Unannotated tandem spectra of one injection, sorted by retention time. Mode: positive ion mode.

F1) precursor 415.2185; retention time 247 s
178.121 10; 181.049 14; 190.949 13; 204.887 10; 205.131 11
211.079 9; 223.098 9; 233.079 100; 234.083 29; 256.861 10
280.119 8; 284.129 10; 331.211 8; 336.929 8

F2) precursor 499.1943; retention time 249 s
123.083 15; 152.042 18; 169.047 17; 181.049 21; 184.095 17
223.048 15; 233.081 23; 248.106 18; 250.127 14; 255.011 18
271.123 17; 331.131 14; 348.091 17; 499.196 100

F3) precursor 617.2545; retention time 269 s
107.047 17; 127.112 11; 131.089 11; 157.118 11; 164.109 12
209.143 12; 221.057 11; 279.101 11; 323.185 12; 335.096 11
349.107 11; 404.899 12; 419.126 12; 617.255 100

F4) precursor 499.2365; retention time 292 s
139.078 10; 171.002 7; 186.045 7; 197.179 7; 199.026 9
206.113 8; 261.110 100; 262.113 30; 293.163 8; 298.974 9
375.040 7; 393.044 7; 452.189 8; 478.711 9

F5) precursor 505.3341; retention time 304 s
226.041 15; 257.065 14; 259.132 15; 262.106 21; 277.103 17
315.198 15; 323.146 14; 355.105 17; 388.168 14; 390.058 17
410.213 23; 449.238 15; 484.250 16; 505.333 100

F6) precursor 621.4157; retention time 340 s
136.082 11; 137.136 13; 153.110 13; 178.071 11; 187.103 13
193.050 11; 199.079 10; 227.131 14; 227.157 13; 381.246 10
407.014 12; 427.703 14; 619.364 12; 621.417 100

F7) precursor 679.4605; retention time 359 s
120.089 16; 129.101 19; 149.134 19; 155.146 16; 165.101 14
184.067 13; 232.140 15; 246.119 13; 326.916 15; 366.113 13
436.268 13; 476.165 14; 512.763 14; 679.462 100

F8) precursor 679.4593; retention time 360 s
107.087 15; 125.096 21; 151.009 16; 151.095 14; 175.141 14
219.173 15; 227.128 15; 367.297 17; 489.048 15; 494.231 14
509.689 16; 511.481 16; 584.268 16; 679.461 100

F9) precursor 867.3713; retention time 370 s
181.083 5; 187.101 6; 239.195 6; 261.116 6; 267.161 6
273.113 6; 300.147 5; 437.189 16; 453.166 100; 453.217 10
454.167 22; 455.167 15; 662.799 6; 711.030 5

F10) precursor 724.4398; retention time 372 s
109.106 12; 193.009 13; 209.155 11; 308.239 11; 313.032 11
431.292 11; 437.194 100; 438.018 12; 438.197 39; 546.572 11
593.326 11; 612.222 11; 674.333 10; 721.383 11

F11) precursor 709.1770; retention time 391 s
135.082 6; 269.055 6; 277.148 7; 336.941 6; 337.104 100
338.105 27; 339.199 6; 397.069 10; 398.267 6; 399.074 7
409.050 9; 410.064 8; 417.093 12; 683.250 6

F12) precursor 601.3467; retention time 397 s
72.946 9; 159.078 8; 189.159 8; 195.124 10; 209.115 8
227.126 12; 228.141 11; 259.147 8; 323.159 100; 324.170 22
347.027 8; 365.120 8; 478.993 9; 577.115 8

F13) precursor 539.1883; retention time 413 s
95.086 13; 99.046 11; 112.114 14; 147.129 11; 205.195 13
241.191 11; 333.232 12; 344.086 12; 366.139 11; 418.158 15
511.045 12; 527.688 14; 537.390 18; 539.188 100

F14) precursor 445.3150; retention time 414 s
97.990 11; 136.990 11; 159.851 12; 167.073 12; 174.096 11
184.122 13; 215.113 14; 219.129 11; 271.087 12; 308.357 14
401.168 13; 427.231 12; 437.180 17; 445.312 100

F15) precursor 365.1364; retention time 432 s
98.939 9; 98.979 13; 105.037 9; 109.031 13; 121.039 11
153.127 10; 180.135 10; 181.083 14; 185.026 10; 198.012 12
231.175 11; 233.040 10; 243.101 9; 365.136 100

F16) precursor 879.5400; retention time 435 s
111.041 9; 293.946 8; 312.230 9; 365.134 100; 365.239 8
366.136 44; 367.139 8; 403.218 8; 534.301 8; 537.395 15
538.381 9; 660.156 9; 689.637 9; 690.655 9

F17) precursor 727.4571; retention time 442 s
159.115 11; 171.119 14; 203.062 11; 207.138 12; 227.121 11
257.142 12; 299.090 10; 337.196 11; 339.288 41; 367.318 16
512.781 11; 557.275 11; 725.395 13; 727.463 100

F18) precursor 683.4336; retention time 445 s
107.087 11; 124.089 13; 132.095 13; 149.098 11; 164.111 11
223.132 11; 267.060 12; 305.258 13; 325.053 15; 337.290 11
368.165 13; 397.050 11; 435.353 11; 683.433 100

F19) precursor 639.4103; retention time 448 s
82.902 11; 241.155 13; 251.128 12; 262.905 11; 365.144 14
411.023 12; 431.296 11; 433.305 17; 504.336 10; 520.254 10
603.304 10; 607.436 11; 626.417 11; 639.407 100

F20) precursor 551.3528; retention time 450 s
102.070 13; 135.123 10; 247.137 13; 275.184 11; 275.214 10
291.230 11; 301.142 15; 359.269 10; 379.183 10; 400.015 14
473.316 11; 485.122 11; 513.304 10; 551.358 100

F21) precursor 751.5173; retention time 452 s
111.121 9; 135.114 9; 137.095 9; 298.150 9; 350.242 11
359.314 9; 428.214 10; 449.332 9; 706.279 9; 743.266 10
748.429 9; 749.456 12; 749.501 9; 751.518 100

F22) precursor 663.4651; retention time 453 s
121.030 14; 125.094 16; 149.093 13; 157.011 14; 165.085 13
167.112 13; 184.073 14; 208.144 14; 363.247 13; 374.917 13
415.241 14; 439.300 13; 621.098 13; 663.464 100

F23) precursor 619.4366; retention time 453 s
124.078 15; 175.148 13; 186.080 13; 189.159 13; 217.126 14
287.193 12; 328.132 15; 351.250 12; 363.167 15; 380.220 13
401.248 16; 462.749 12; 616.177 12; 619.438 100

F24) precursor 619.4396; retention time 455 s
125.059 16; 152.148 13; 164.071 14; 164.931 13; 235.024 13
253.173 18; 263.231 14; 307.870 15; 321.241 13; 322.247 13
457.417 13; 477.999 15; 558.023 13; 619.442 100

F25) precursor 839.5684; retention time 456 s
89.060 22; 95.088 17; 148.090 16; 181.135 16; 183.128 16
184.082 24; 205.130 17; 332.229 18; 517.506 24; 537.384 24
538.382 22; 540.368 16; 605.166 24; 839.573 100

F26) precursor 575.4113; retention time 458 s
159.113 12; 184.076 13; 204.213 13; 207.061 12; 257.148 11
283.147 13; 294.972 11; 301.143 14; 302.220 12; 315.230 12
331.163 13; 353.205 11; 557.444 12; 575.413 100

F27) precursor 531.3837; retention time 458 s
89.058 9; 121.065 7; 249.112 8; 249.181 7; 250.120 10
268.103 10; 274.906 8; 298.170 15; 327.721 11; 416.160 8
422.232 8; 425.039 9; 529.370 11; 531.387 100

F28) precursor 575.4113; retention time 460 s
83.087 10; 173.129 9; 187.106 8; 193.081 9; 227.124 9
245.144 9; 261.106 9; 277.212 11; 322.282 9; 337.101 9
347.227 8; 383.292 8; 479.302 10; 575.414 100

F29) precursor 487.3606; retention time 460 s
159.118 7; 173.132 6; 177.088 7; 213.080 7; 218.044 6
227.172 10; 271.103 9; 283.024 7; 286.126 8; 324.187 9
375.194 7; 419.277 7; 485.343 9; 487.361 100

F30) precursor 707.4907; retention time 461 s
83.085 5; 128.122 5; 153.095 5; 184.068 7; 186.080 5
215.055 5; 226.948 5; 245.122 5; 250.174 5; 277.215 5
535.236 5; 589.825 5; 628.077 5; 707.491 100

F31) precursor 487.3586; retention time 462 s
108.087 7; 163.142 7; 164.932 8; 173.095 6; 237.103 6
270.858 7; 287.173 7; 322.107 8; 375.256 7; 376.184 7
471.311 6; 477.237 9; 481.559 7; 487.360 100

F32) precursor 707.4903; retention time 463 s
84.001 4; 89.062 4; 133.084 3; 178.124 4; 181.129 3
184.078 5; 242.282 4; 264.267 4; 349.264 5; 353.168 4
386.752 3; 437.249 4; 647.373 4; 707.492 100

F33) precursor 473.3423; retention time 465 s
186.009 11; 205.007 13; 221.140 11; 243.298 12; 274.996 10
347.994 10; 353.183 10; 370.159 11; 374.359 11; 411.361 11
413.173 11; 416.282 11; 465.503 11; 473.343 100

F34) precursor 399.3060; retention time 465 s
87.999 17; 96.923 12; 113.059 12; 147.117 31; 164.004 13
174.986 14; 191.180 14; 231.087 15; 257.123 15; 295.099 12
311.233 12; 363.300 14; 397.286 15; 399.307 100

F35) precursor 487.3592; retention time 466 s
121.074 6; 128.003 5; 177.087 11; 199.127 5; 219.178 5
221.119 8; 254.208 5; 372.128 6; 375.190 9; 394.097 6
395.281 5; 431.316 6; 484.372 5; 487.362 100

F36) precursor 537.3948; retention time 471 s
93.081 16; 107.085 13; 146.077 19; 205.101 12; 225.116 14
230.994 13; 295.120 13; 395.013 15; 418.000 16; 493.833 17
533.403 14; 534.409 13; 535.324 13; 537.396 100

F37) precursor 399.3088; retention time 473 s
79.051 6; 83.049 5; 87.047 7; 107.056 6; 116.984 6
135.117 5; 145.096 6; 159.116 6; 212.767 5; 260.982 5
274.225 6; 296.296 12; 297.303 9; 399.307 100

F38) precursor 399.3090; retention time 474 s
79.059 9; 95.937 7; 109.102 8; 121.065 7; 175.094 8
177.043 8; 285.112 7; 296.300 14; 297.289 10; 315.191 8
322.346 9; 343.224 9; 353.251 8; 399.308 100

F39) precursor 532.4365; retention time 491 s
82.946 37; 89.004 47; 115.021 44; 136.112 47; 143.017 100
144.016 34; 149.100 35; 235.075 34; 249.156 37; 277.206 33
279.089 37; 315.237 33; 361.238 35; 529.215 39

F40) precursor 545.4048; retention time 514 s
133.043 12; 142.935 10; 205.101 13; 234.141 10; 249.157 15
263.028 14; 277.173 10; 287.207 13; 291.220 10; 298.888 12
305.158 11; 316.117 10; 319.174 10; 545.404 100

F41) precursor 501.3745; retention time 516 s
95.082 7; 99.076 6; 113.029 8; 148.087 8; 151.075 7
163.117 8; 169.042 7; 179.070 7; 184.975 7; 185.137 8
265.137 6; 443.322 7; 495.226 7; 501.374 100

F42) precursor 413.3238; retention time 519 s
53.063 7; 152.069 8; 153.135 8; 161.128 7; 193.128 9
194.140 7; 221.122 8; 227.176 9; 327.076 13; 341.256 7
354.301 7; 403.278 7; 405.104 7; 413.323 100

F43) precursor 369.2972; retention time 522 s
63.006 11; 135.114 12; 151.144 14; 165.131 11; 173.101 8
183.179 9; 185.126 10; 209.114 9; 214.120 10; 250.976 14
324.325 49; 325.324 29; 334.278 10; 369.296 100

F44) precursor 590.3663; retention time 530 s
154.965 22; 171.075 20; 208.150 20; 225.107 19; 234.148 33
280.155 26; 280.200 19; 281.150 22; 319.220 19; 337.233 24
470.320 27; 530.348 39; 531.348 27; 590.366 100

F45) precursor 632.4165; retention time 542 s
229.941 14; 307.260 19; 363.183 17; 385.175 18; 460.334 17
506.348 14; 518.298 16; 520.288 28; 521.288 14; 554.418 15
572.391 46; 576.392 22; 630.415 36; 632.415 100

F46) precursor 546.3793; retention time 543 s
140.068 20; 163.059 18; 168.980 17; 189.056 17; 195.069 17
243.972 17; 245.156 18; 276.155 29; 378.223 25; 432.247 31
434.252 33; 530.758 20; 544.395 19; 546.375 100

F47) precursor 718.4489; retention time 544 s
150.843 16; 184.072 12; 194.201 11; 289.140 12; 335.163 12
351.940 11; 352.197 11; 371.223 11; 445.291 11; 471.199 12
546.302 20; 658.427 33; 716.436 16; 718.449 100

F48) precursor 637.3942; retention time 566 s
122.938 21; 150.107 18; 168.116 18; 192.104 19; 196.825 19
211.096 100; 236.097 21; 251.089 23; 274.166 19; 280.205 17
337.276 21; 578.325 18; 635.377 37; 637.392 98

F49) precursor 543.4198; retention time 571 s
156.064 18; 183.064 51; 185.079 17; 207.067 16; 227.092 16
230.139 19; 237.179 19; 258.134 19; 370.255 22; 371.261 16
482.386 23; 541.379 24; 541.525 26; 543.421 100

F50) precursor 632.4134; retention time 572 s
133.063 12; 203.150 13; 244.131 15; 290.141 14; 294.174 13
294.246 12; 305.166 14; 309.156 15; 314.274 14; 411.079 13
520.279 23; 572.390 31; 630.395 26; 632.411 100

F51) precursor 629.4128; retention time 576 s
117.093 64; 166.088 50; 203.127 62; 211.098 83; 223.063 58
284.149 53; 331.233 53; 355.062 54; 357.070 65; 371.100 63
568.419 100; 570.440 52; 627.424 76; 627.438 79

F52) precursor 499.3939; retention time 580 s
99.008 14; 161.067 14; 215.183 15; 223.094 17; 266.141 14
267.281 15; 284.816 14; 303.102 19; 304.186 14; 455.275 14
459.292 13; 463.237 14; 497.315 15; 499.394 100

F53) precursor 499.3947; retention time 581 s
87.039 10; 95.082 12; 140.061 11; 183.085 11; 322.256 10
353.246 10; 396.226 10; 413.302 10; 442.313 10; 454.401 10
455.393 11; 457.963 10; 497.275 12; 499.394 100

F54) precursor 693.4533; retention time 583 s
108.089 9; 211.098 11; 216.939 9; 224.746 9; 237.149 9
299.170 9; 377.230 9; 381.202 12; 437.215 11; 445.220 9
483.369 15; 505.349 36; 560.410 11; 693.455 100

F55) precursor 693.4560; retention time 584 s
201.101 7; 211.093 13; 233.180 5; 245.138 5; 406.323 5
437.212 17; 483.363 8; 496.731 7; 505.349 19; 507.388 5
560.453 5; 691.432 7; 691.478 9; 693.454 100

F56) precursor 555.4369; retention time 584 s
95.083 17; 181.122 19; 197.088 16; 208.133 28; 209.135 17
216.097 14; 234.109 11; 236.128 100; 237.131 18; 254.140 12
334.129 16; 446.252 19; 448.266 16; 499.393 11

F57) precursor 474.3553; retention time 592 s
127.074 5; 153.125 5; 155.067 6; 171.066 5; 196.131 5
197.084 6; 250.103 8; 252.222 5; 330.238 5; 335.013 4
362.227 27; 363.233 7; 471.326 6; 474.354 100

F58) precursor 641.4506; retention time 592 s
189.014 18; 242.121 18; 260.123 17; 278.134 21; 298.165 17
317.183 28; 335.202 20; 466.331 16; 477.318 100; 478.329 32
530.331 16; 584.382 26; 639.415 22; 641.447 33

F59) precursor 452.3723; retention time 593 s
136.111 16; 150.090 11; 155.105 11; 164.107 11; 178.977 7
182.117 11; 189.015 15; 190.087 7; 210.109 20; 301.140 45
321.319 6; 413.265 100; 414.271 23; 415.273 12

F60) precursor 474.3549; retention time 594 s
149.024 19; 169.085 6; 180.979 7; 183.058 6; 203.175 7
215.113 8; 251.052 6; 303.794 6; 362.226 41; 363.235 9
413.278 11; 471.332 17; 472.329 14; 474.354 100

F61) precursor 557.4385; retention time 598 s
117.094 11; 121.067 11; 236.110 13; 251.112 12; 301.161 16
317.188 17; 391.277 13; 416.652 13; 446.266 11; 447.265 12
496.386 11; 499.346 14; 555.417 29; 557.436 100

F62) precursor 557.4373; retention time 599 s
99.080 11; 136.061 10; 140.144 11; 162.095 12; 168.010 10
191.029 10; 223.054 12; 234.114 11; 259.151 11; 386.227 18
423.927 10; 446.258 14; 555.427 18; 557.435 100

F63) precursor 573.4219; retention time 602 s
177.087 18; 181.946 13; 193.085 13; 239.055 20; 247.105 19
290.127 19; 295.133 13; 312.297 14; 331.238 17; 359.230 25
460.259 13; 461.292 23; 571.415 13; 573.422 100

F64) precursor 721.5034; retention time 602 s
177.085 13; 197.140 15; 284.843 16; 354.985 15; 468.299 13
495.267 28; 496.255 31; 551.331 15; 607.395 30; 659.497 15
663.457 18; 664.453 16; 685.431 100; 686.442 15

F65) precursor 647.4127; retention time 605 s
166.871 15; 200.074 17; 209.089 16; 224.020 14; 235.140 14
257.228 14; 264.177 14; 281.136 19; 282.138 13; 299.150 15
395.180 16; 535.296 23; 645.484 86; 647.417 100

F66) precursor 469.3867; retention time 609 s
95.086 12; 147.112 9; 151.148 13; 198.841 10; 237.072 9
239.149 11; 288.133 11; 293.278 11; 302.172 12; 306.896 9
396.424 11; 449.386 10; 467.342 15; 469.386 100

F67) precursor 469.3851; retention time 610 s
162.980 7; 183.007 5; 261.145 6; 349.215 6; 359.354 6
369.108 6; 375.201 5; 410.257 7; 425.322 6; 427.279 5
432.237 7; 467.233 6; 467.379 5; 469.383 100

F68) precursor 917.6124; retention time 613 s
415.175 57; 471.237 55; 472.243 15; 527.299 100; 528.306 39
563.225 21; 581.236 68; 582.241 16; 619.301 17; 637.298 42
675.353 20; 693.361 23; 694.372 17; 749.431 15

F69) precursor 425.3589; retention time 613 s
84.019 6; 107.050 6; 125.136 6; 131.085 6; 147.114 6
157.103 6; 169.006 7; 269.251 6; 280.079 6; 310.211 6
353.295 6; 377.253 6; 422.246 6; 425.359 100

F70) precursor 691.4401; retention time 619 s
190.896 12; 252.107 12; 288.832 13; 308.158 13; 516.326 13
524.396 12; 576.345 15; 577.358 26; 628.459 13; 632.438 13
687.481 13; 688.470 100; 689.476 76; 691.440 56

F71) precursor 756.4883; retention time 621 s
87.044 22; 145.084 20; 200.122 38; 203.129 21; 319.215 15
345.218 14; 367.317 29; 368.318 22; 418.776 14; 429.291 16
691.452 19; 753.565 25; 754.523 32; 756.486 100

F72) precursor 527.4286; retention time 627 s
124.118 12; 140.142 13; 142.939 11; 147.056 11; 244.842 12
299.056 10; 303.230 12; 332.837 12; 339.155 11; 342.988 11
469.392 12; 493.365 16; 521.056 11; 527.429 100

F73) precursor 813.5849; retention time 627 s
117.095 100; 175.128 91; 176.137 50; 185.116 59; 186.127 96
215.145 82; 215.169 56; 233.177 52; 234.183 51; 302.212 55
331.248 59; 470.232 51; 671.383 54; 810.587 88

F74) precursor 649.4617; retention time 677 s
83.089 16; 132.094 16; 167.071 15; 203.064 16; 213.073 35
238.107 18; 238.955 16; 274.929 16; 286.153 20; 304.156 19
537.340 51; 609.417 16; 647.443 88; 649.462 100

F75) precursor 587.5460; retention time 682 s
165.090 14; 214.003 16; 216.922 17; 228.928 19; 233.914 16
261.112 14; 271.115 15; 389.241 19; 398.833 15; 402.287 14
584.876 15; 585.411 21; 585.469 21; 587.547 100

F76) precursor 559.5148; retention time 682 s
162.047 22; 162.995 15; 167.027 15; 178.190 16; 207.101 15
232.997 15; 243.121 14; 287.013 14; 291.147 17; 371.222 14
381.185 14; 394.336 15; 515.452 14; 559.515 100

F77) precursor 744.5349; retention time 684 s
147.099 14; 203.138 14; 280.156 24; 303.138 13; 371.211 14
438.258 13; 452.268 13; 570.467 15; 573.401 13; 635.385 14
684.515 21; 685.504 27; 742.518 42; 744.535 100

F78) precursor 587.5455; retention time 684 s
115.073 16; 140.956 14; 243.087 15; 252.913 14; 275.015 17
293.186 13; 333.199 15; 340.019 15; 385.182 22; 421.232 22
475.197 16; 517.748 14; 554.364 19; 587.549 100

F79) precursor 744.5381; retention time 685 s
72.988 8; 123.943 9; 145.086 9; 200.152 8; 244.130 11
269.105 16; 308.148 12; 313.194 11; 364.225 8; 598.918 8
684.523 15; 688.509 18; 742.526 13; 744.543 100

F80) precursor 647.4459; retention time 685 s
116.999 13; 184.978 14; 213.079 15; 317.989 14; 421.013 13
475.301 17; 535.325 20; 587.431 15; 589.437 25; 612.803 13
642.266 13; 643.940 13; 644.560 13; 647.445 100

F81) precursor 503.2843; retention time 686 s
252.882 20; 279.006 12; 287.129 11; 296.991 11; 333.131 13
373.099 14; 413.352 13; 441.366 13; 457.283 29; 486.239 12
501.331 12; 501.369 19; 501.413 14; 503.279 100

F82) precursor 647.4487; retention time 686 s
181.079 17; 211.061 15; 216.924 14; 222.157 16; 232.131 13
276.006 13; 475.308 17; 535.327 29; 587.432 29; 587.545 13
590.457 14; 611.383 18; 645.439 16; 647.446 100

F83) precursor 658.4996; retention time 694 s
136.005 13; 174.975 13; 193.119 26; 225.075 34; 239.066 17
289.183 17; 297.202 24; 412.967 14; 424.097 14; 463.198 14
544.356 29; 546.382 36; 656.483 100; 658.499 93

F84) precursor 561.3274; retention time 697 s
135.013 23; 170.919 20; 203.133 19; 260.032 17; 277.097 17
282.152 17; 352.291 17; 369.789 17; 497.463 21; 516.435 24
558.436 32; 559.380 64; 559.515 88; 561.325 100

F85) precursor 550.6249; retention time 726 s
132.960 12; 133.081 14; 158.962 13; 161.019 13; 226.002 13
256.912 15; 259.131 13; 286.933 13; 317.209 13; 340.129 14
357.151 13; 491.186 18; 507.017 15; 550.624 100

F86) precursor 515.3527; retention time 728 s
90.974 13; 102.094 14; 227.949 16; 256.259 22; 284.266 20
316.382 14; 335.214 12; 369.128 14; 372.155 12; 387.292 12
512.507 12; 513.406 16; 513.518 14; 515.359 100

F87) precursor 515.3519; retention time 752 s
148.087 18; 162.990 14; 176.057 14; 227.955 14; 241.049 14
245.059 20; 256.264 23; 283.268 18; 375.251 17; 413.274 14
469.303 19; 470.844 16; 513.433 22; 515.358 100

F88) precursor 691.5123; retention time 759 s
55.009 16; 124.085 18; 216.924 27; 222.977 15; 226.949 15
291.190 18; 343.158 16; 381.304 17; 432.363 16; 510.998 17
527.001 16; 689.500 28; 689.869 15; 691.509 100

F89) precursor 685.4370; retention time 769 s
101.073 16; 133.085 16; 211.092 18; 218.918 22; 220.935 17
274.928 20; 286.969 18; 312.116 19; 377.290 17; 391.728 21
461.360 16; 683.433 24; 683.586 21; 685.438 100

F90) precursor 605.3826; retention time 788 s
217.106 12; 252.894 14; 281.718 12; 285.110 12; 402.049 11
518.482 11; 520.587 13; 520.670 11; 535.903 12; 537.392 100
538.402 33; 538.603 12; 553.616 12; 603.409 26

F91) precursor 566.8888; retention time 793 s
90.977 13; 92.978 11; 158.964 73; 159.967 12; 162.056 13
176.972 12; 177.113 11; 184.893 13; 226.951 100; 226.992 12
227.959 11; 252.867 13; 277.975 11; 362.956 16

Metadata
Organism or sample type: Mus musculus
Mass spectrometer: maXis
Preparation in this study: Tissue and swab extracts in ethanol-water (9:1) or methanol-water (1:1) with sulfa drug internal standards; reverse phase C18 LC-MS, ESI positive, maXis impact HD QTOF.
This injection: sex: female; extract: ethanol-water (9:1); health: healthy; genotype: specific pathogen free; method: extraction ethanol-water (9:1); C18 positive ESI
Title: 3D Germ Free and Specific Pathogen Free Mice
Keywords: mouse
